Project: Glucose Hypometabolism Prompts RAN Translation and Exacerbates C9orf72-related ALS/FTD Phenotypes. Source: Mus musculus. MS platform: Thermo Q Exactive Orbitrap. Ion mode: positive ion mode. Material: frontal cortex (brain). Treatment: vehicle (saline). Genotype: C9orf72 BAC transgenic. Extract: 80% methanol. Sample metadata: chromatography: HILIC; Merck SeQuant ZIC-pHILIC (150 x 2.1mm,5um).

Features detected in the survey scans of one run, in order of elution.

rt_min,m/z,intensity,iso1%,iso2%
2.94,323.108,3.1e5,10,-
2.94,112.075,1.4e5,-,-
2.94,230.174,9.9e4,-,-
2.94,294.242,8.1e4,-,-
2.94,262.216,6.3e4,-,-
2.94,345.090,5.8e4,-,-
2.94,150.058,5.0e4,-,-
2.94,342.238,4.4e4,-,-
2.94,218.190,4.0e4,-,-
2.94,164.074,3.4e4,-,-
2.94,261.216,2.9e4,-,-
2.94,240.159,2.7e4,-,-
2.96,323.224,2.8e5,-,-
2.96,239.138,4.3e4,-,-
2.96,238.143,3.6e4,-,-
2.96,274.200,3.6e4,-,-
2.96,258.242,3.2e4,-,-
2.96,168.946,2.9e4,-,-
2.96,292.226,2.6e4,-,-
2.99,248.163,5.6e4,-,-
2.99,234.185,4.4e4,-,-
2.99,206.139,2.7e4,-,-
3.01,267.126,5.7e4,-,-
3.10,142.097,2.5e4,-,-
3.12,144.927,5.6e4,-,-
3.19,206.190,4.1e5,15,-
3.19,244.932,2.7e4,-,-
3.21,260.185,9.8e4,18,-
3.25,152.081,2.9e4,-,-
3.27,298.096,4.4e5,13,5
3.27,123.049,1.2e5,-,-
3.27,151.086,6.1e4,-,-
3.29,220.169,1.1e5,-,-
3.29,184.108,2.7e4,-,-
3.31,276.026,3.2e4,-,-
3.33,123.050,2.6e5,-,-
3.33,120.065,8.1e4,-,-
3.33,199.990,3.8e4,-,-
3.33,158.964,2.8e4,-,-
3.36,184.060,3.6e5,-,-
3.36,131.118,4.8e4,-,-
3.36,166.049,3.3e4,-,-
3.36,98.079,2.9e4,-,-
3.36,257.149,2.6e4,-,-
3.36,211.118,2.3e4,-,-
3.38,83.058,3.1e4,-,-
3.38,138.066,2.7e4,-,-
3.38,146.060,2.6e4,-,-
3.38,88.112,2.5e4,-,-
3.40,79.021,4.7e4,-,-
3.40,106.045,3.4e4,-,-
3.42,159.112,1.1e5,-,-
3.42,185.063,3.1e4,-,-
3.42,161.117,2.4e4,-,-
3.42,174.185,2.4e4,-,-
3.44,120.065,8.9e4,-,-
3.46,280.226,3.1e5,19,-
3.46,140.143,3.2e4,-,-
3.46,153.102,3.1e4,-,-
3.46,537.165,2.8e4,55,-
3.46,204.174,2.7e4,-,-
3.46,217.106,2.6e4,-,-
3.46,193.178,2.4e4,-,-
3.46,115.063,2.3e4,-,-
3.48,119.060,1.7e5,-,-
3.48,297.102,1.3e5,-,-
3.48,79.041,5.6e4,-,-
3.48,231.170,3.3e4,-,-
3.48,145.985,2.9e4,-,-
3.48,134.060,2.6e4,-,-
3.48,147.055,2.5e4,-,-
3.48,159.099,2.5e4,-,-
3.48,260.258,2.5e4,-,-
3.50,96.044,1.6e5,-,-
3.50,611.183,2.4e4,-,-
3.52,369.143,2.5e4,-,-
3.54,123.062,1.4e5,-,-
3.54,123.046,7.8e4,-,-
3.54,420.331,2.4e4,-,-
3.54,132.065,2.3e4,-,-
3.56,192.174,1.6e5,-,-
3.56,144.065,9.7e4,-,-
3.56,230.230,2.8e4,-,-
3.58,161.092,3.2e5,8,-
3.58,236.200,2.1e5,20,-
3.58,144.174,1.1e5,-,-
3.58,328.222,4.3e4,-,-
3.58,97.039,4.0e4,-,-
3.58,136.039,3.5e4,-,-
3.58,115.050,3.2e4,-,-
3.60,154.049,2.1e5,-,-
3.60,177.065,1.9e5,12,-
3.60,175.047,9.6e4,-,-
3.60,234.161,4.3e4,-,-
3.60,354.284,3.0e4,-,-
3.60,194.190,2.6e4,-,-
3.60,218.103,2.3e4,-,-
3.63,202.180,1.9e5,13,-
3.63,206.153,7.6e4,-,-
3.63,150.127,6.1e4,-,-
